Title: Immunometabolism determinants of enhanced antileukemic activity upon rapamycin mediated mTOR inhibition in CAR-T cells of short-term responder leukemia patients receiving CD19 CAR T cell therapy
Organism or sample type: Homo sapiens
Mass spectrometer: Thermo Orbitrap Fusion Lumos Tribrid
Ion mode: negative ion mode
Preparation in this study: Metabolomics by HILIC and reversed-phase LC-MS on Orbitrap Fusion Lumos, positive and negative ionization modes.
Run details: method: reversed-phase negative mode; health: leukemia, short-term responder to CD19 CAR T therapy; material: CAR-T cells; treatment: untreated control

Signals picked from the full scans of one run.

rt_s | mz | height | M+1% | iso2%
783 | 407.033 | 3.4e5 | - | -
783 | 287.223 | 2.9e5 | - | -
783 | 569.025 | 1.7e5 | - | -
783 | 361.049 | 1.3e5 | - | -
784 | 293.004 | 4.4e5 | - | -
784 | 356.979 | 1.8e5 | - | -
785 | 251.012 | 3.5e5 | - | -
785 | 157.051 | 1.4e5 | - | -
785 | 313.011 | 5.8e5 | - | -
785 | 571.023 | 1.6e5 | - | -
785 | 223.019 | 1.4e5 | - | -
786 | 341.023 | 3.6e5 | - | -
786 | 355.039 | 1.5e5 | - | -
786 | 245.003 | 6.1e5 | - | -
786 | 385.030 | 5.2e5 | - | -
786 | 323.032 | 1.6e5 | - | -
786 | 475.197 | 1.5e5 | - | -
786 | 301.202 | 1.3e5 | - | -
787 | 286.210 | 1.8e5 | - | -
787 | 313.165 | 1.4e5 | - | -
787 | 306.982 | 3.8e5 | - | -
788 | 347.014 | 5.8e5 | - | -
788 | 339.026 | 4.1e5 | - | -
788 | 328.986 | 3.7e5 | - | -
788 | 487.042 | 1.9e5 | - | -
788 | 369.035 | 7.2e5 | - | -
788 | 220.147 | 6.4e5 | - | -
788 | 251.129 | 5.2e5 | - | -
788 | 245.021 | 1.9e5 | - | -
788 | 342.007 | 1.8e5 | - | -
788 | 512.999 | 1.7e5 | - | -
789 | 459.047 | 2.9e5 | - | -
789 | 248.080 | 2.0e5 | - | -
789 | 535.003 | 1.7e5 | - | -
789 | 423.046 | 1.6e5 | - | -
789 | 583.022 | 1.6e5 | - | -
789 | 557.045 | 1.5e5 | - | -
790 | 298.976 | 3.5e5 | - | -
790 | 187.134 | 2.4e5 | - | -
790 | 269.176 | 1.9e5 | - | -
790 | 307.156 | 1.9e5 | - | -
790 | 299.150 | 1.4e5 | - | -
790 | 241.145 | 3.5e5 | - | -
790 | 595.023 | 1.9e5 | - | -
790 | 421.049 | 1.6e5 | - | -
791 | 373.030 | 3.1e5 | - | -
791 | 295.020 | 2.6e5 | - | -
791 | 545.006 | 1.4e5 | - | -
791 | 263.012 | 3.8e5 | - | -
791 | 327.026 | 2.9e5 | - | -
792 | 331.021 | 3.8e5 | - | -
792 | 325.202 | 2.4e5 | - | -
792 | 164.997 | 1.5e5 | - | -
792 | 345.017 | 6.0e5 | - | -
792 | 327.008 | 5.9e5 | - | -
792 | 361.029 | 3.5e5 | - | -
793 | 523.060 | 1.7e5 | - | -
794 | 145.051 | 1.8e5 | - | -
794 | 363.045 | 2.2e5 | - | -
794 | 287.223 | 2.2e5 | - | -
795 | 359.014 | 6.4e5 | - | -
795 | 439.039 | 4.0e5 | - | -
795 | 315.254 | 3.3e5 | - | -
795 | 334.977 | 3.2e5 | - | -
795 | 411.046 | 3.2e5 | - | -
795 | 359.033 | 2.8e5 | - | -
795 | 286.976 | 1.8e5 | - | -
795 | 237.015 | 1.6e5 | - | -
795 | 399.026 | 6.4e5 | - | -
795 | 312.992 | 5.7e5 | - | -
795 | 354.983 | 4.6e5 | - | -
795 | 426.984 | 1.9e5 | - | -
796 | 379.020 | 5.9e5 | - | -
796 | 399.046 | 2.1e5 | - | -
796 | 365.041 | 1.9e5 | - | -
796 | 367.020 | 6.7e5 | - | -
796 | 232.984 | 6.3e5 | - | -
796 | 427.040 | 3.5e5 | - | -
796 | 270.981 | 2.9e5 | - | -
796 | 325.029 | 2.8e5 | - | -
796 | 491.053 | 2.4e5 | - | -
796 | 344.979 | 2.3e5 | - | -
796 | 356.023 | 2.0e5 | - | -
796 | 269.139 | 1.7e5 | - | -
796 | 455.053 | 1.6e5 | - | -
797 | 366.983 | 3.3e5 | - | -
797 | 500.278 | 1.8e5 | - | -
798 | 391.020 | 5.0e5 | - | -
798 | 363.027 | 4.2e5 | - | -
798 | 383.051 | 2.8e5 | - | -
798 | 395.051 | 1.9e5 | - | -
798 | 591.048 | 1.8e5 | - | -
798 | 350.989 | 7.1e5 | - | -
798 | 411.027 | 4.7e5 | - | -
798 | 417.037 | 3.9e5 | - | -
798 | 351.026 | 3.4e5 | - | -
798 | 371.032 | 2.6e5 | - | -
798 | 549.000 | 2.2e5 | - | -
799 | 443.014 | 6.9e5 | - | -
799 | 413.024 | 6.1e5 | - | -
799 | 425.024 | 5.8e5 | - | -
799 | 381.035 | 4.1e5 | - | -
799 | 393.036 | 2.5e5 | - | -
799 | 475.197 | 2.3e5 | - | -
799 | 443.052 | 2.3e5 | - | -
799 | 235.170 | 2.2e5 | - | -
799 | 345.035 | 1.8e5 | - | -
799 | 609.038 | 1.7e5 | - | -
799 | 470.989 | 1.7e5 | - | -
799 | 401.042 | 5.4e5 | - | -
799 | 415.039 | 2.7e5 | - | -
800 | 344.998 | 6.9e5 | - | -
800 | 397.030 | 6.0e5 | - | -
800 | 429.037 | 5.4e5 | - | -
800 | 449.043 | 4.3e5 | - | -
800 | 356.979 | 3.7e5 | - | -
800 | 330.982 | 3.4e5 | - | -
800 | 431.052 | 2.7e5 | - | -
800 | 391.039 | 2.4e5 | - | -
800 | 423.046 | 2.1e5 | - | -
800 | 236.996 | 6.3e5 | - | -
800 | 377.023 | 5.2e5 | - | -
800 | 273.134 | 1.8e5 | - | -
800 | 581.006 | 1.6e5 | - | -
800 | 194.924 | 1.6e5 | - | -
801 | 392.980 | 3.5e5 | - | -
801 | 383.032 | 3.5e5 | - | -
801 | 403.038 | 2.9e5 | - | -
801 | 349.011 | 6.5e5 | - | -
801 | 457.030 | 5.9e5 | - | -
801 | 369.016 | 5.7e5 | - | -
801 | 216.989 | 4.0e5 | - | -
801 | 221.004 | 1.7e5 | - | -
802 | 413.042 | 3.6e5 | - | -
802 | 299.150 | 2.4e5 | - | -
803 | 492.156 | 2.9e5 | - | -
803 | 266.151 | 1.8e5 | - | -
803 | 145.051 | 1.6e5 | - | -
803 | 424.987 | 4.1e5 | - | -
803 | 509.043 | 3.5e5 | - | -
803 | 471.046 | 2.6e5 | - | -
803 | 357.036 | 2.0e5 | - | -
805 | 364.985 | 3.9e5 | - | -
805 | 336.973 | 2.5e5 | - | -
805 | 402.984 | 2.3e5 | - | -
805 | 563.034 | 1.9e5 | - | -
805 | 460.987 | 1.6e5 | - | -
806 | 396.992 | 6.4e5 | - | -
806 | 341.233 | 4.0e5 | - | -
806 | 235.170 | 3.7e5 | - | -
806 | 475.059 | 2.1e5 | - | -
806 | 589.032 | 2.0e5 | - | -
806 | 457.049 | 2.2e5 | - | -
807 | 269.002 | 5.7e5 | - | -
807 | 388.986 | 4.8e5 | - | -
807 | 389.023 | 4.8e5 | - | -
807 | 351.218 | 4.0e5 | - | -
807 | 415.058 | 2.8e5 | - | -
807 | 325.202 | 1.9e5 | - | -
807 | 477.037 | 4.5e5 | - | -
807 | 521.043 | 3.7e5 | - | -
807 | 423.153 | 3.2e5 | - | -
807 | 587.035 | 1.9e5 | - | -
807 | 591.048 | 1.9e5 | - | -
808 | 271.191 | 6.8e5 | - | -
808 | 423.027 | 4.5e5 | - | -
808 | 489.037 | 4.1e5 | - | -
808 | 378.983 | 2.3e5 | - | -
808 | 484.987 | 2.2e5 | - | -
808 | 447.046 | 2.1e5 | - | -
809 | 429.017 | 6.9e5 | - | -
809 | 394.995 | 6.7e5 | - | -
809 | 362.989 | 4.8e5 | - | -
809 | 423.045 | 2.1e5 | - | -
809 | 526.996 | 1.6e5 | - | -
809 | 387.007 | 6.8e5 | - | -
809 | 409.030 | 4.5e5 | - | -
809 | 258.981 | 2.5e5 | - | -
809 | 405.036 | 2.4e5 | - | -
809 | 273.134 | 2.1e5 | - | -
810 | 407.014 | 6.2e5 | - | -
810 | 409.011 | 6.1e5 | - | -
810 | 420.992 | 5.4e5 | - | -
810 | 445.049 | 2.6e5 | - | -
810 | 500.278 | 2.5e5 | - | -
810 | 323.150 | 2.5e5 | - | -
810 | 425.042 | 2.3e5 | - | -
810 | 573.037 | 2.0e5 | - | -
810 | 315.026 | 1.9e5 | - | -
810 | 427.021 | 6.1e5 | - | -
810 | 431.033 | 5.4e5 | - | -
810 | 433.048 | 4.9e5 | - | -
810 | 463.039 | 3.8e5 | - | -
810 | 329.233 | 2.1e5 | - | -
811 | 401.023 | 6.1e5 | - | -
811 | 381.017 | 7.0e5 | - | -
811 | 421.029 | 5.0e5 | - | -
811 | 447.064 | 2.3e5 | - | -
811 | 619.021 | 2.3e5 | - | -
812 | 481.030 | 5.4e5 | - | -
812 | 609.038 | 2.5e5 | - | -
812 | 327.218 | 2.2e5 | - | -
812 | 555.046 | 2.2e5 | - | -
813 | 392.998 | 7.0e5 | - | -
813 | 433.030 | 4.7e5 | - | -
813 | 249.150 | 2.7e5 | - | -
813 | 507.027 | 5.5e5 | - | -
813 | 459.203 | 2.7e5 | - | -
813 | 255.196 | 2.7e5 | - | -
814 | 475.020 | 6.7e5 | - | -
814 | 412.986 | 3.9e5 | - | -
814 | 493.049 | 3.6e5 | - | -
814 | 311.187 | 2.5e5 | - | -
814 | 463.059 | 2.1e5 | - | -
814 | 235.098 | 1.9e5 | - | -
816 | 461.024 | 5.3e5 | - | -
816 | 425.005 | 6.7e5 | - | -
816 | 451.021 | 6.7e5 | - | -
816 | 427.002 | 6.4e5 | - | -
816 | 461.043 | 4.6e5 | - | -
816 | 441.036 | 4.1e5 | - | -
816 | 495.045 | 3.6e5 | - | -
816 | 263.129 | 3.0e5 | - | -
816 | 206.988 | 2.0e5 | - | -
817 | 340.985 | 5.5e5 | - | -
817 | 491.033 | 4.9e5 | - | -
817 | 263.165 | 4.8e5 | - | -
817 | 465.055 | 3.3e5 | - | -
817 | 473.043 | 3.1e5 | - | -
817 | 329.233 | 3.0e5 | - | -
817 | 320.979 | 2.5e5 | - | -
817 | 503.053 | 2.2e5 | - | -
817 | 535.059 | 2.2e5 | - | -
817 | 360.992 | 6.3e5 | - | -
817 | 443.033 | 3.8e5 | - | -
817 | 475.039 | 3.6e5 | - | -
817 | 465.037 | 3.5e5 | - | -
817 | 448.986 | 3.2e5 | - | -
817 | 460.986 | 2.5e5 | - | -
818 | 499.020 | 6.8e5 | - | -
818 | 371.066 | 4.6e5 | - | -
818 | 352.986 | 4.5e5 | - | -
818 | 400.986 | 4.1e5 | - | -
818 | 455.034 | 3.6e5 | - | -
818 | 368.979 | 3.5e5 | - | -
818 | 553.050 | 3.0e5 | - | -
818 | 315.254 | 2.8e5 | - | -
818 | 477.055 | 2.4e5 | - | -
818 | 428.981 | 2.3e5 | - | -
818 | 435.045 | 2.2e5 | - | -
818 | 402.983 | 1.9e5 | - | -
819 | 499.040 | 5.2e5 | - | -
819 | 727.079 | 2.6e5 | - | -
819 | 583.021 | 2.4e5 | - | -
819 | 557.043 | 2.1e5 | - | -
820 | 425.042 | 1.7e5 | - | -
820 | 493.030 | 5.3e5 | - | -
820 | 328.986 | 2.4e5 | - | -
820 | 215.165 | 2.2e5 | - | -
821 | 432.992 | 7.2e5 | - | -
821 | 503.033 | 3.8e5 | - | -
821 | 474.286 | 2.1e5 | - | -
821 | 194.924 | 1.9e5 | - | -
821 | 471.027 | 5.4e5 | - | -
821 | 593.025 | 2.6e5 | - | -
822 | 311.223 | 5.7e5 | - | -
822 | 567.027 | 5.3e5 | - | -
822 | 453.036 | 3.7e5 | - | -
822 | 623.034 | 2.2e5 | - | -
822 | 439.020 | 6.3e5 | - | -
822 | 473.282 | 5.5e5 | - | -
822 | 507.008 | 5.4e5 | - | -
822 | 481.049 | 3.3e5 | - | -
822 | 457.049 | 2.3e5 | - | -
822 | 627.029 | 2.1e5 | - | -
822 | 437.042 | 2.0e5 | - | -
822 | 447.045 | 2.0e5 | - | -
822 | 691.041 | 2.0e5 | - | -
823 | 479.014 | 7.0e5 | - | -
823 | 404.999 | 6.1e5 | - | -
823 | 517.011 | 6.0e5 | - | -
823 | 441.018 | 5.8e5 | - | -
823 | 294.982 | 4.0e5 | - | -
823 | 571.040 | 3.6e5 | - | -
823 | 591.048 | 2.8e5 | - | -
823 | 484.986 | 2.4e5 | - | -
823 | 572.998 | 1.8e5 | - | -
823 | 459.027 | 5.4e5 | - | -
823 | 299.223 | 4.2e5 | - | -
823 | 599.034 | 3.8e5 | - | -
823 | 485.043 | 3.0e5 | - | -
823 | 497.061 | 2.8e5 | - | -
823 | 507.046 | 2.7e5 | - | -
823 | 411.046 | 1.8e5 | - | -
824 | 491.014 | 6.8e5 | - | -
824 | 464.999 | 6.5e5 | - | -
824 | 497.043 | 3.1e5 | - | -
824 | 487.040 | 3.0e5 | - | -
824 | 525.055 | 2.9e5 | - | -
824 | 581.005 | 2.8e5 | - | -
824 | 361.029 | 2.0e5 | - | -
825 | 589.031 | 4.3e5 | - | -
825 | 548.999 | 2.4e5 | - | -
825 | 609.038 | 2.4e5 | - | -
825 | 414.983 | 2.4e5 | - | -
825 | 519.046 | 2.2e5 | - | -
825 | 571.001 | 2.9e5 | - | -
826 | 509.024 | 5.7e5 | - | -
826 | 513.036 | 5.1e5 | - | -
826 | 525.036 | 3.6e5 | - | -
826 | 277.144 | 3.6e5 | - | -
826 | 282.098 | 3.5e5 | - | -
826 | 539.034 | 4.6e5 | - | -
826 | 543.046 | 4.2e5 | - | -
826 | 505.049 | 2.7e5 | - | -
826 | 438.983 | 2.5e5 | - | -
826 | 651.027 | 2.1e5 | - | -
827 | 469.011 | 6.7e5 | - | -
827 | 559.020 | 4.8e5 | - | -
827 | 505.031 | 4.3e5 | - | -
827 | 376.985 | 4.2e5 | - | -
827 | 315.254 | 3.7e5 | - | -
827 | 489.017 | 6.3e5 | - | -
827 | 473.024 | 5.7e5 | - | -
827 | 483.027 | 5.0e5 | - | -
827 | 581.024 | 4.2e5 | - | -
827 | 545.043 | 3.9e5 | - | -
827 | 537.037 | 3.6e5 | - | -
827 | 516.993 | 2.6e5 | - | -
827 | 541.050 | 2.6e5 | - | -
827 | 503.052 | 2.0e5 | - | -
828 | 283.191 | 4.2e5 | - | -
828 | 531.046 | 3.2e5 | - | -
828 | 635.015 | 1.8e5 | - | -
829 | 457.011 | 6.9e5 | - | -
829 | 216.854 | 2.0e5 | - | -
829 | 511.020 | 6.0e5 | - | -
829 | 603.047 | 2.2e5 | - | -
830 | 531.027 | 5.9e5 | - | -
830 | 492.992 | 3.3e5 | - | -
830 | 625.050 | 3.0e5 | - | -
830 | 686.331 | 2.6e5 | - | -
830 | 517.049 | 2.2e5 | - | -
830 | 501.018 | 5.2e5 | - | -
830 | 275.165 | 4.8e5 | - | -
830 | 523.040 | 4.0e5 | - | -
830 | 470.989 | 3.8e5 | - | -
830 | 482.989 | 3.5e5 | - | -
830 | 621.038 | 2.5e5 | - | -
830 | 486.983 | 1.6e5 | - | -
831 | 549.017 | 6.1e5 | - | -
831 | 445.031 | 5.0e5 | - | -
831 | 523.021 | 4.8e5 | - | -
831 | 521.024 | 4.8e5 | - | -
831 | 515.033 | 4.4e5 | - | -
831 | 526.995 | 3.5e5 | - | -
831 | 581.044 | 3.3e5 | - | -
831 | 555.046 | 2.9e5 | - | -
831 | 450.983 | 2.8e5 | - | -
831 | 575.053 | 2.7e5 | - | -
831 | 587.034 | 2.7e5 | - | -
831 | 536.998 | 2.4e5 | - | -
831 | 474.983 | 2.3e5 | - | -
831 | 627.028 | 2.3e5 | - | -
832 | 475.002 | 5.2e5 | - | -
832 | 539.015 | 4.4e5 | - | -
832 | 543.027 | 4.4e5 | - | -
832 | 502.995 | 4.1e5 | - | -
832 | 553.030 | 3.9e5 | - | -
832 | 547.058 | 3.1e5 | - | -
832 | 506.989 | 2.8e5 | - | -
832 | 530.989 | 1.9e5 | - | -
832 | 662.332 | 6.7e5 | 40 | -
832 | 549.037 | 4.1e5 | - | -
832 | 565.031 | 3.0e5 | - | -
832 | 560.998 | 2.4e5 | - | -
832 | 390.983 | 2.4e5 | - | -
833 | 541.030 | 4.4e5 | - | -
833 | 557.005 | 3.4e5 | - | -
833 | 535.040 | 3.2e5 | - | -
833 | 609.038 | 2.4e5 | - | -
833 | 527.052 | 2.8e5 | - | -
833 | 572.998 | 2.0e5 | - | -
833 | 205.009 | 1.9e5 | - | -
834 | 485.005 | 7.0e5 | - | -
834 | 563.033 | 4.7e5 | - | -
834 | 577.011 | 4.5e5 | - | -
834 | 603.008 | 3.4e5 | - | -
834 | 557.043 | 2.7e5 | - | -
835 | 291.160 | 4.0e5 | - | -
835 | 462.983 | 2.1e5 | - | -
835 | 315.254 | 3.4e5 | - | -
836 | 529.011 | 6.4e5 | - | -
836 | 487.002 | 4.8e5 | - | -
836 | 563.053 | 3.2e5 | - | -
836 | 607.021 | 3.1e5 | - | -
836 | 547.040 | 2.8e5 | - | -
836 | 529.067 | 2.4e5 | - | -
836 | 681.036 | 2.4e5 | - | -
836 | 278.988 | 2.3e5 | - | -
